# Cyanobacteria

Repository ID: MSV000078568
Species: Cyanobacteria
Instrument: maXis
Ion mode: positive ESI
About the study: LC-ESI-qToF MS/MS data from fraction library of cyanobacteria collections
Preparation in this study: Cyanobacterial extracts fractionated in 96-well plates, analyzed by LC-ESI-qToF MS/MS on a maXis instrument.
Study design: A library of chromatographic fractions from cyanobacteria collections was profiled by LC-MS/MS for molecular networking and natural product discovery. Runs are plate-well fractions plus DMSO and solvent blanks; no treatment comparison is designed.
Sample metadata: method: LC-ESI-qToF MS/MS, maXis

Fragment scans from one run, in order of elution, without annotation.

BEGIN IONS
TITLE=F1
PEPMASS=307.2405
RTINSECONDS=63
152.9494 100
154.1629 63
161.9440 52
167.9173 67
184.8479 45
195.9473 44
216.8394 49
227.9450 56
230.8885 62
230.9671 52
271.1347 51
279.8257 42
305.1528 32
305.2044 63
END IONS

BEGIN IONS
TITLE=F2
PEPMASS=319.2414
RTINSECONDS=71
134.9772 7
136.9721 7
141.0883 7
162.9720 100
163.0248 7
163.9755 7
164.9688 19
176.0181 7
176.9991 8
180.9845 20
240.9866 62
241.9901 7
258.9972 8
261.0126 9
276.8770 8
278.0706 7
317.1751 8
317.2318 7
END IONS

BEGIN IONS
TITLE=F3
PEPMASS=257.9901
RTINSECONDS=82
112.0393 4
132.9605 3
133.8847 3
134.9557 18
135.9593 5
136.8965 5
137.8891 5
162.9537 3
162.9752 3
172.0875 3
174.9530 3
178.9457 100
179.9632 11
180.1033 3
180.9428 10
196.9569 5
213.9564 3
256.2590 7
END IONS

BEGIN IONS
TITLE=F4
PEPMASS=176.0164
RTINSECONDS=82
97.9933 100
98.9911 13
99.9875 8
100.9838 7
101.0014 28
104.1118 7
106.9979 100
108.9929 8
116.0033 35
116.9672 8
125.0049 7
132.9592 8
137.0004 63
137.9974 14
138.9955 11
146.0061 63
147.0024 20
151.0331 9
END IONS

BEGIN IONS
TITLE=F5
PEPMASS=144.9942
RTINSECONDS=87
97.9936 86
98.9920 24
104.0051 11
105.9783 71
106.9788 11
106.9977 68
107.9946 12
114.9845 100
115.9833 14
116.0041 48
116.9062 10
123.9906 35
124.9892 16
125.0092 11
134.9182 28
136.9989 20
137.9964 22
138.9990 10
END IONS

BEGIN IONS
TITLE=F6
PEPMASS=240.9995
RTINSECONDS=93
118.9862 6
123.0034 8
157.0925 7
162.9705 100
164.9208 8
164.9704 13
165.0486 8
166.9616 7
166.9951 6
180.9881 10
188.9563 8
191.9750 7
198.9910 11
204.0928 8
207.0692 7
210.1026 16
215.1076 8
238.9831 10
END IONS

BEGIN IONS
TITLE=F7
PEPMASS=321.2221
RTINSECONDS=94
65.0107 8
99.0648 11
116.9671 12
128.9496 8
131.9594 8
160.1362 12
162.9711 100
163.9765 9
164.9689 15
166.9642 9
180.9827 16
220.0425 10
240.9855 52
242.9853 16
243.9406 9
244.1148 11
252.9469 9
319.2253 8
END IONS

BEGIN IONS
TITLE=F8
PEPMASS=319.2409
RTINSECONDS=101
134.9161 8
137.0001 11
137.9967 9
147.9524 8
162.9713 100
163.9792 8
164.9660 19
166.9696 8
180.9802 27
182.9886 8
238.1473 7
240.9350 8
240.9866 71
241.0370 8
241.9876 11
242.9805 12
255.0503 8
282.1177 10
END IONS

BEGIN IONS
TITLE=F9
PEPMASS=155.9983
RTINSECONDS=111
97.9927 100
98.9914 6
106.9497 3
106.9983 69
107.0938 4
108.9920 4
113.9381 4
113.9623 11
114.0900 3
115.9663 6
116.0024 31
117.0037 4
134.9786 5
136.9991 37
138.9939 3
144.9897 4
146.0052 30
147.0025 4
END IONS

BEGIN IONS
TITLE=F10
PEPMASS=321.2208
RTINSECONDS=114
79.9408 4
93.1035 4
101.0598 4
162.9716 100
163.9729 11
164.9677 5
180.9844 16
186.9230 3
216.9830 5
219.9395 3
240.9861 90
241.9903 15
242.9848 14
244.9803 6
246.9266 4
256.9633 4
267.2782 4
319.2253 21
END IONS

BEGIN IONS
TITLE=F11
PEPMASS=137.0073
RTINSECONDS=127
89.9767 8
97.9933 100
98.9935 6
100.0020 7
105.9801 7
106.9742 8
106.9981 70
107.9997 9
109.0114 7
116.0041 58
116.9068 8
120.0380 7
124.0253 6
END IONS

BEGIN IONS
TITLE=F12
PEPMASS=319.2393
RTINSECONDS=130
87.9774 6
134.9784 6
150.9523 6
158.0695 7
160.9526 6
162.9722 100
163.9663 7
164.9691 10
165.9731 6
180.0439 6
180.9810 16
208.0384 6
223.0346 6
239.0571 7
240.9863 36
242.9843 13
256.8810 6
258.9938 10
END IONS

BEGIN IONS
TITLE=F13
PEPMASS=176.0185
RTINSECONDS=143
97.9929 37
98.0649 7
98.9935 8
101.0015 48
106.9976 48
108.9989 8
112.9510 8
116.0024 17
120.9984 7
130.9689 7
132.9006 7
136.9986 100
137.9992 23
138.9449 8
140.9612 9
146.0048 49
146.1901 7
147.0036 24
END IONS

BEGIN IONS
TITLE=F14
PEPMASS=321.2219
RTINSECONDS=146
106.0951 5
116.9681 6
161.1826 6
162.9728 79
163.9744 7
164.9649 9
166.9657 8
180.9838 17
226.1756 6
240.9870 100
241.9903 7
242.9811 19
244.9715 9
259.0164 6
260.9933 7
317.0901 6
319.1853 6
319.2211 23
END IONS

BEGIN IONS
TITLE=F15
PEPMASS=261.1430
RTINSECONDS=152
84.0770 33
97.9941 44
134.9557 30
162.9730 55
172.0639 36
178.9439 38
179.9635 39
180.9389 100
182.0927 30
183.0959 32
185.1143 41
193.0685 38
199.1053 30
206.9118 30
212.9908 37
219.0960 32
224.0405 32
228.0682 39
END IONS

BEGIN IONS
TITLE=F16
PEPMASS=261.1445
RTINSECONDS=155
134.9576 39
162.9704 61
180.9429 58
180.9664 38
182.9504 39
183.0589 36
184.0279 55
185.1107 37
195.0705 36
198.9685 47
212.0941 37
217.0503 35
220.0957 37
220.9676 43
220.9942 39
223.9450 36
225.0424 35
259.1134 100
END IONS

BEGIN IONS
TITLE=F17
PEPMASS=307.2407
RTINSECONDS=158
136.9722 6
150.0506 4
152.9426 6
178.9614 4
181.0549 4
187.9621 4
193.0827 4
207.0379 4
214.9795 5
219.0402 5
228.0683 4
230.9590 7
232.9526 5
243.9689 4
270.0937 5
305.1577 100
305.1989 7
305.2479 4
END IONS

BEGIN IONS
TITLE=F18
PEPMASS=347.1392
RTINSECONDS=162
178.0454 65
181.0657 63
192.0647 74
202.0934 81
204.9897 64
234.0717 100
238.9342 63
242.9473 63
259.0774 88
268.0760 64
269.2112 64
270.1362 68
279.9590 75
281.9439 67
308.9701 74
316.1092 74
329.0740 70
345.1998 64
END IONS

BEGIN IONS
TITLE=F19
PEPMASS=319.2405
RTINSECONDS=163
89.0166 6
97.0115 6
116.9630 5
143.0454 6
147.9500 6
149.9637 6
162.9722 100
164.9687 5
165.0898 9
179.9853 6
180.9829 10
200.0501 7
230.0293 5
240.9859 19
241.9890 5
247.0719 6
255.1138 6
301.2248 6
END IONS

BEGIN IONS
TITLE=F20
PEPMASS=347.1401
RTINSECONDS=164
94.0682 22
135.0757 18
143.0906 24
178.0436 100
179.0504 33
196.0727 21
210.0558 21
224.1091 22
226.0170 18
230.9054 19
231.0869 22
238.0735 19
261.1219 19
269.1295 23
282.8971 19
301.1591 20
307.9563 18
345.2418 26
END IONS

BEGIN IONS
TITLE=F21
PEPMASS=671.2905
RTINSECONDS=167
178.0422 14
179.0411 6
234.0703 13
301.0724 7
344.1212 6
347.1190 100
348.1228 13
361.1416 8
366.0579 6
391.1609 7
391.2278 6
426.0415 6
426.2058 7
482.8812 6
554.7321 6
586.6562 6
589.1656 6
666.3733 6
END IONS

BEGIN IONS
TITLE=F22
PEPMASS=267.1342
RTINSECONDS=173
97.0664 48
147.0787 45
148.0806 45
174.1010 51
178.0891 60
186.9525 52
187.0816 70
203.0082 45
214.0453 74
221.0831 59
233.1173 91
234.0439 47
234.1131 45
245.0490 49
249.1440 62
251.1649 48
265.1014 100
265.1395 50
END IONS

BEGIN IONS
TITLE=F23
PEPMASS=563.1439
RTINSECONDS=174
247.1217 30
256.1280 58
263.1164 32
264.0263 30
292.0313 35
308.0854 30
361.1271 57
372.1530 39
376.0753 57
394.1821 39
411.0903 33
434.1243 100
528.0966 30
544.2038 31
560.2332 45
560.2856 42
561.1866 31
561.2822 34
END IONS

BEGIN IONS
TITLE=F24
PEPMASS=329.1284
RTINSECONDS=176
97.9646 60
137.0583 52
178.9799 56
218.0759 50
234.2594 50
241.0863 50
249.1116 74
249.1435 81
250.1157 78
251.0546 100
252.0963 52
253.1044 72
267.0699 51
267.9716 51
290.0469 94
311.1523 78
327.1229 67
327.1630 67
END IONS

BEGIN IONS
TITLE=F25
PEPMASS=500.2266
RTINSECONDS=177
217.0692 31
227.1165 32
267.1465 24
282.1711 25
325.1891 41
343.2023 26
344.2053 19
379.2327 44
383.2395 20
397.2456 73
440.2855 23
452.2184 21
456.2829 40
468.2839 29
469.2948 22
474.2939 100
484.2773 53
498.2571 19
END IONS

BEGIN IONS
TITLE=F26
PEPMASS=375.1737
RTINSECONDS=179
237.1223 8
262.1044 36
263.1039 13
277.2168 8
287.0591 21
296.1820 100
297.1837 14
298.1845 10
301.0794 9
316.0948 8
319.2234 8
329.1070 37
330.1133 12
339.3303 8
347.1348 11
348.1217 9
373.1970 15
373.2363 12
END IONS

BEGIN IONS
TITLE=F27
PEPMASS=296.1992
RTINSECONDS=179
63.8906 23
144.0922 22
156.9978 23
177.0944 23
201.1324 28
209.1537 26
219.0952 32
235.1679 25
241.9894 29
254.0884 30
257.1905 26
258.0626 24
259.0419 23
268.0627 24
270.2341 28
277.1404 38
285.1039 23
294.1296 100
END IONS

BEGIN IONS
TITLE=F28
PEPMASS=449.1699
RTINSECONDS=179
115.0592 43
135.0427 100
138.0924 43
153.0520 71
181.0950 44
183.1136 43
220.0880 65
235.1405 46
237.0917 48
248.0853 68
278.1363 96
279.1348 62
308.0365 48
319.0883 47
389.1862 45
413.1687 70
447.2045 60
447.2857 95
END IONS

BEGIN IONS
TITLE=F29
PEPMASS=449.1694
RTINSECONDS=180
126.0930 66
135.0419 83
153.0522 47
166.0830 80
175.0679 37
211.8650 35
229.1030 35
248.0948 100
249.0903 68
250.1248 37
279.1365 57
281.1385 35
300.1302 50
304.0668 41
342.1699 35
430.2902 50
432.2091 35
447.2892 94
END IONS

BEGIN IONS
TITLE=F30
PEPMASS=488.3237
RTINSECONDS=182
173.0624 41
213.0974 89
215.1484 44
227.1173 41
253.1286 40
296.1837 46
321.6851 40
334.1365 38
336.1478 42
383.2312 49
401.2226 49
413.2688 100
441.2765 59
443.2527 35
453.2513 36
458.2628 41
485.2061 47
485.2353 40
END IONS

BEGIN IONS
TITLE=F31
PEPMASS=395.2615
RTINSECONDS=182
98.9776 33
157.0101 31
162.0401 31
178.0929 26
181.1269 27
208.1042 28
219.1075 27
235.1115 53
235.1512 29
243.0833 26
251.1268 27
260.0934 27
262.1046 33
263.1484 27
290.0515 27
357.6981 30
358.1876 28
393.2221 100
END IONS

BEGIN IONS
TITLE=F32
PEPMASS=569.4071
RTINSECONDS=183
197.1216 9
218.1040 8
223.1355 9
263.1246 15
266.1717 11
279.1099 8
281.1363 14
296.1810 100
297.1850 23
299.1080 12
311.1494 9
312.1789 8
324.1134 8
349.0445 9
371.7305 10
445.2237 9
510.2944 10
536.2641 12
END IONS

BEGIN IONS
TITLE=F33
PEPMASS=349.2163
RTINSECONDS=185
97.0666 49
107.0876 46
125.0584 47
163.0910 41
174.0827 43
175.1532 46
181.1220 49
242.1115 62
256.0399 40
261.0814 57
271.1218 47
275.1215 88
281.1292 48
293.1722 40
304.1082 44
309.1312 43
342.6679 42
347.1801 100
END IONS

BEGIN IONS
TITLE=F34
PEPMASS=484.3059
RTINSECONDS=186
213.1025 74
225.1045 32
239.1142 31
253.1307 39
295.1436 34
315.2042 73
316.1611 53
368.1934 44
369.2036 30
370.1697 35
408.2253 56
409.2332 43
426.2400 45
440.2878 45
456.2776 37
458.2983 32
466.2675 100
468.2878 45
END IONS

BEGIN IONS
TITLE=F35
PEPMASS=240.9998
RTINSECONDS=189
109.1010 10
111.0073 9
127.1105 13
133.1005 7
155.0761 10
155.1087 9
161.1371 9
162.8927 7
162.9724 100
163.1062 8
179.1047 15
180.9839 26
184.1370 7
195.1011 8
195.1318 8
198.1264 7
202.0622 8
222.9604 7
END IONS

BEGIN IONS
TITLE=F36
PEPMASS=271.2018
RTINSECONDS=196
117.0705 47
121.0271 50
156.1113 43
157.0976 51
159.1135 45
163.1077 60
165.9654 51
166.0534 43
185.0834 46
193.1170 45
201.0901 45
205.0722 46
207.0989 100
209.1250 51
213.0025 49
221.7673 45
231.1141 43
233.1427 80
END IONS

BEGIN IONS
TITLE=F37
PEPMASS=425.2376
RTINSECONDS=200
181.0787 22
229.0893 21
235.1316 83
236.1301 23
263.1129 19
265.1371 30
275.1241 20
346.1815 24
347.1806 32
348.1192 20
349.1678 44
379.2002 19
389.1948 20
391.2040 20
408.2314 30
422.2525 19
423.2011 26
423.2726 100
END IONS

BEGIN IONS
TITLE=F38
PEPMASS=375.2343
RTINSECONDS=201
139.1115 76
153.0566 45
205.0520 44
210.0929 50
223.0641 45
223.1206 47
256.1061 47
264.1082 45
275.1572 49
281.0418 55
283.0741 48
291.1168 43
295.1098 61
298.0684 43
305.7976 42
329.2092 65
337.1447 43
373.1960 100
END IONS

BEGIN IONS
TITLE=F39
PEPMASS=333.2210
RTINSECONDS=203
107.0566 23
128.0653 19
131.0840 24
133.1143 23
145.1072 20
147.0796 27
151.0966 21
217.1530 21
239.0510 18
256.1797 22
258.9875 22
284.1168 22
303.1586 18
316.1904 22
317.2176 20
323.1185 19
331.1852 100
331.2353 20
END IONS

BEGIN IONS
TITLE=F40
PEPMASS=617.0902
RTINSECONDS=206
251.0921 19
265.1328 20
329.1528 17
350.1690 17
376.7318 17
379.2448 32
436.2638 17
452.0906 35
454.0847 33
540.3168 23
581.0781 100
582.0825 41
583.0749 72
584.0734 18
597.0676 21
613.3243 18
614.3147 20
615.3170 17
END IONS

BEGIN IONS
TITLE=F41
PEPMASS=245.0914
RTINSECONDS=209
96.0923 34
97.9941 33
119.0835 31
133.0959 35
134.9753 48
149.0343 31
153.0527 33
160.0122 51
162.9708 100
164.9676 62
166.9644 99
166.9936 47
179.0358 47
180.9771 42
181.0594 33
184.0585 35
203.1038 40
233.0776 32
END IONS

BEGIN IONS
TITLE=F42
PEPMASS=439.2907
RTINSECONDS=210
223.1276 9
229.0733 8
249.1431 9
263.1262 7
279.1539 15
280.1597 14
307.1889 10
308.1967 12
323.1847 10
359.2156 7
393.2229 100
394.2224 7
395.2286 7
403.2461 8
412.2940 15
421.2550 16
437.2285 14
437.2481 16
END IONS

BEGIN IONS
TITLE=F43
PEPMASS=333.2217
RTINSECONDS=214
91.0524 47
134.9554 43
145.0950 39
163.1154 44
172.1187 39
173.1333 39
208.0902 39
220.1047 41
238.1195 42
251.0893 48
251.1406 45
253.1397 49
257.9716 64
271.1707 50
289.1832 84
315.1876 62
331.1423 42
331.1875 100
END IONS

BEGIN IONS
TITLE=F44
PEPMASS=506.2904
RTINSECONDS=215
105.0717 19
120.0503 18
230.1983 19
249.0833 18
251.0979 22
293.1481 27
353.1493 23
367.1755 22
376.1579 36
390.1715 19
391.1867 20
427.1780 19
439.2433 23
471.2687 19
474.2355 100
475.2374 39
476.2410 22
488.2471 25
END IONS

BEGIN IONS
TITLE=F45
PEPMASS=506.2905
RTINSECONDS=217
136.0491 16
160.1056 15
251.0915 14
277.1258 17
298.1654 16
339.1219 15
339.1769 14
349.1641 13
367.1701 14
390.1787 20
391.1835 41
427.1792 25
428.1690 17
439.2413 40
468.0018 14
474.2362 100
475.2393 36
475.2979 13
END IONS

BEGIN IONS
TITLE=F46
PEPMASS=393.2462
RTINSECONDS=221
121.0227 32
145.0638 38
153.0527 33
166.1398 41
194.1265 59
205.0835 52
223.1302 35
235.1309 50
249.1470 68
261.1411 40
265.1396 46
267.0899 36
293.1684 50
306.1775 71
347.1750 100
349.1811 53
375.2117 48
391.2077 65
END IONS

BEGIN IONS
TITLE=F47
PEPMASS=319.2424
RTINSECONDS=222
121.0665 10
144.0922 14
145.1052 9
149.0242 9
162.9709 100
163.9755 12
171.1383 9
178.0014 10
180.9830 14
198.9929 15
239.1602 22
240.9854 30
242.9890 9
255.1677 9
267.0874 11
273.1860 10
275.2044 9
299.1890 10
END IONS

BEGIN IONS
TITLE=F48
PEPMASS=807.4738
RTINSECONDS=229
222.1584 3
235.1281 3
237.1129 3
250.1521 4
293.1818 3
306.1806 5
347.1878 4
393.2233 45
394.2291 3
395.2243 4
433.2248 3
434.2177 5
435.1686 4
435.2334 6
436.2329 6
437.1923 100
438.1949 30
439.1946 8
END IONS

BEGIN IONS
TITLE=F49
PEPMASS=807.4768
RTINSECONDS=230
178.9585 3
222.1674 3
268.1245 3
347.1848 3
375.2215 4
391.2032 8
393.2252 17
394.2266 5
395.2368 3
415.1962 3
431.6799 3
437.1915 100
438.1949 30
439.1946 6
439.2733 4
453.1579 5
522.2673 3
593.8901 3
END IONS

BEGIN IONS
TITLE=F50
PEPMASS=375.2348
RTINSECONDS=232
121.0971 21
135.0362 14
155.0034 16
181.0976 15
211.0433 15
228.0741 18
229.1137 14
249.1440 15
273.1899 15
275.2036 14
276.0660 15
291.1952 37
295.1867 100
296.1920 28
335.1744 20
345.2031 15
346.1726 17
373.1955 33
END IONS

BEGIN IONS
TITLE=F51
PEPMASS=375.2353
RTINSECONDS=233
105.0724 11
112.9934 9
143.0714 10
148.0877 11
195.1371 10
217.1205 10
223.1098 11
243.1020 10
249.1389 11
263.1693 10
286.1666 10
295.1857 100
296.1889 22
315.1539 14
321.2212 9
324.1636 11
331.1455 12
373.2010 12
END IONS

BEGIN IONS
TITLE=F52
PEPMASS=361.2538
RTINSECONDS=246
107.0475 23
133.0888 24
155.0833 24
163.1033 23
215.1465 22
235.1264 24
237.1711 24
239.1245 25
253.1684 24
271.0032 26
307.9662 23
313.2241 24
315.1894 25
328.2624 45
329.1420 24
343.2226 35
353.1204 24
359.2216 100
END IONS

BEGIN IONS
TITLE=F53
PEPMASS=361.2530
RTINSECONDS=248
102.0245 72
104.9990 73
147.0807 82
167.0862 70
179.1428 79
190.1237 81
194.1044 73
205.1035 78
246.1613 100
251.0892 70
251.1712 72
259.0611 70
259.0996 90
267.8999 88
289.2152 70
304.0811 75
346.2468 75
348.1047 85
END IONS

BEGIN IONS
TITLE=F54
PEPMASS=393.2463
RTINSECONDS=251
149.0560 14
194.1296 10
207.0996 14
222.1549 9
235.1271 10
249.1439 87
250.1511 70
251.1549 11
263.0866 8
275.1595 10
279.1531 16
280.1580 9
323.1799 8
347.1815 100
348.1812 14
373.1994 12
375.2195 14
391.2076 39
END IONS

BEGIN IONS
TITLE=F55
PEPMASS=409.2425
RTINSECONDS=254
123.0395 8
137.0552 8
191.1026 11
194.1254 14
222.1555 9
235.1314 20
236.1352 8
249.1463 34
250.1492 18
261.1447 24
277.1396 8
278.1478 17
279.1560 100
280.1593 23
295.1522 16
331.1832 12
363.1747 18
364.1764 10
END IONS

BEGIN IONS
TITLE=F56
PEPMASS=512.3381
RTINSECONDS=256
139.0718 39
164.1015 58
186.0866 35
221.0447 37
255.0883 37
299.1349 35
302.0957 33
303.9458 35
310.1430 35
321.1360 33
344.1964 49
345.1885 39
354.2029 100
356.1565 84
380.2521 34
400.1972 35
401.2231 56
510.2345 36
END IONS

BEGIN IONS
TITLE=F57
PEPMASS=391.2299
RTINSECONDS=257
161.0788 34
179.0703 36
184.0719 35
193.0806 96
194.0932 55
211.0605 33
223.1289 44
235.1299 52
261.1461 81
262.1486 43
277.1414 100
278.1367 47
279.1538 72
304.1585 44
317.1655 40
345.1660 85
373.2325 36
389.1996 42
END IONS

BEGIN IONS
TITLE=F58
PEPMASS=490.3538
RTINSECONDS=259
127.1118 9
131.1138 8
150.0885 21
162.0882 10
164.1055 100
165.1076 16
176.0717 11
190.0802 8
308.1654 9
332.2208 11
333.2193 10
346.2367 56
362.2304 8
374.0903 8
374.2309 95
375.2329 23
473.2961 88
474.2985 28
END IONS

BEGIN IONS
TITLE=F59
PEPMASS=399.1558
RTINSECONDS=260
191.1404 11
221.1363 10
249.1438 10
267.0916 10
278.0833 10
280.0965 15
296.1273 10
308.0930 22
321.1957 12
336.0747 10
339.1127 11
340.1158 36
341.1239 19
355.1463 12
366.1003 14
367.1064 100
368.1086 23
383.1708 10
END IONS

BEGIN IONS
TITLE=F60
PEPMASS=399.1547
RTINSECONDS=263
279.0890 8
295.1235 9
296.1279 9
306.0813 8
307.0846 9
308.0935 17
309.0972 13
323.1138 23
335.0836 13
339.1137 11
340.1205 24
341.1248 9
355.1418 13
356.1435 11
366.0991 8
367.1065 100
368.1110 13
397.1992 11
END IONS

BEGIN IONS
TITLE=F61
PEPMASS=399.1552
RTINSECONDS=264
177.0678 7
279.0824 12
280.0977 15
296.1299 17
306.0735 7
307.0876 23
308.0932 8
309.0991 15
310.1104 8
319.2247 7
323.1150 23
335.0758 15
339.1121 20
340.1221 15
355.1451 13
366.0970 9
367.1068 100
368.1098 45
END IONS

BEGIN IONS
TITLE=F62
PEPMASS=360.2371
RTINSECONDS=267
123.0434 32
129.1512 29
136.1141 29
158.9593 45
161.0952 41
164.1048 58
165.1013 38
211.0813 33
219.0993 35
277.2146 40
279.1739 32
294.1410 30
320.6801 31
321.2399 31
323.1656 30
332.2212 100
333.2264 52
343.2407 32
END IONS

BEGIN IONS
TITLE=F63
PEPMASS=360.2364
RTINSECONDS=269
95.0475 33
118.0784 24
139.1094 25
159.1122 29
164.1048 100
225.1621 23
239.0941 25
281.1367 23
283.1620 23
289.1740 25
294.2112 44
320.6714 32
321.2473 41
332.2199 47
333.1965 40
333.2204 52
357.2026 23
358.2078 46
END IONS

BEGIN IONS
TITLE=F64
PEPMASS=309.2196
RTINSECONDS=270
121.0620 18
181.0735 13
191.1074 13
194.0778 14
205.0828 16
230.2554 11
239.1524 12
247.1686 12
251.0828 13
263.1559 18
268.1016 23
268.1735 13
273.1350 12
275.1959 13
293.2067 22
293.7718 13
307.1857 15
307.2239 100
END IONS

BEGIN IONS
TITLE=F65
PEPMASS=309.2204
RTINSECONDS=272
137.0162 9
164.0707 8
176.8771 8
187.1059 8
194.0808 12
196.1365 10
205.0834 17
211.0749 10
221.2723 8
223.0998 9
227.1431 8
230.9548 11
251.0938 8
272.8806 8
287.1134 8
307.1492 8
307.1815 15
307.2228 100
END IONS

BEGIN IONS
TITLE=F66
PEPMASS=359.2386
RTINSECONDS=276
158.9615 39
164.1060 54
188.0956 31
194.9899 32
241.2036 33
251.1049 50
279.1301 30
283.1689 31
288.9241 51
292.9231 29
295.1346 30
315.1683 33
321.2050 29
329.1351 65
333.2292 38
339.1384 62
356.1943 35
357.2066 100
END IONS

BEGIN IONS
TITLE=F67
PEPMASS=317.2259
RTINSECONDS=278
135.0803 16
143.0794 11
149.1312 13
155.1018 12
162.9726 41
205.1264 9
217.1581 12
240.9887 22
248.1366 9
253.1606 8
271.1653 19
273.1841 20
280.1220 9
299.1983 100
300.1976 10
315.1563 10
315.1857 10
315.2212 25
END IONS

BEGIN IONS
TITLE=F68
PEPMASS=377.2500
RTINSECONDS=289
164.1087 14
179.1077 8
224.1298 14
235.1284 19
236.1296 11
239.1001 9
241.2036 8
248.1358 9
251.1193 10
279.1534 13
289.1683 18
303.1903 15
330.9538 9
331.1846 32
344.2540 11
359.2191 16
360.2214 16
375.2123 100
END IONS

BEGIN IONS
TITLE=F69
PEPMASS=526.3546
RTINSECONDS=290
122.0583 28
164.9132 28
165.0765 41
211.0636 41
223.1272 48
245.1640 28
301.0553 36
305.1779 47
306.1078 29
330.2012 30
334.1677 45
335.3422 30
344.1918 44
361.2452 57
390.2308 100
390.8778 30
489.3100 30
524.3082 48
END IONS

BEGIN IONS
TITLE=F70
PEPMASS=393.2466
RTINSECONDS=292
110.0354 3
123.0408 3
136.0457 3
151.0713 2
165.1021 3
195.0972 4
205.0794 11
223.1275 5
234.1214 3
235.1289 100
236.1318 15
237.1327 4
279.1562 5
289.1752 28
290.1787 7
347.1810 4
359.2217 3
391.2027 3
END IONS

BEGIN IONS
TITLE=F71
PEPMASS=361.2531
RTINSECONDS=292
90.8946 52
98.0688 48
132.0804 82
145.1091 49
150.0974 54
197.1271 44
200.1510 62
211.0632 48
220.1013 44
243.1732 51
260.0611 47
271.1702 44
277.2143 48
290.1801 44
317.2086 57
327.2236 44
333.2347 53
359.2164 100
END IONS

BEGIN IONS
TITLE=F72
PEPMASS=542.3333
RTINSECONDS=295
162.0631 25
186.0947 25
195.0845 25
195.1067 28
199.1305 23
223.1290 54
233.0971 23
235.1405 30
261.1122 32
311.1462 23
315.1967 30
344.1293 30
344.1947 100
345.1955 40
440.2390 27
459.3612 30
513.2825 24
526.3236 24
END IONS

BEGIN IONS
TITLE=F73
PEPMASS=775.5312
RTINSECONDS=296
523.3164 100
523.8179 68
524.3188 27
524.8150 8
525.3118 3
END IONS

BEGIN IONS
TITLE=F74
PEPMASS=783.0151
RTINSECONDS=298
374.2256 10
424.2253 10
432.2495 13
432.7475 9
440.2326 25
523.3118 47
523.8174 42
524.3179 17
529.3124 10
530.3041 14
530.7929 11
531.2999 100
531.8048 63
532.3057 50
532.8073 21
533.2987 9
558.2599 15
560.2531 12
END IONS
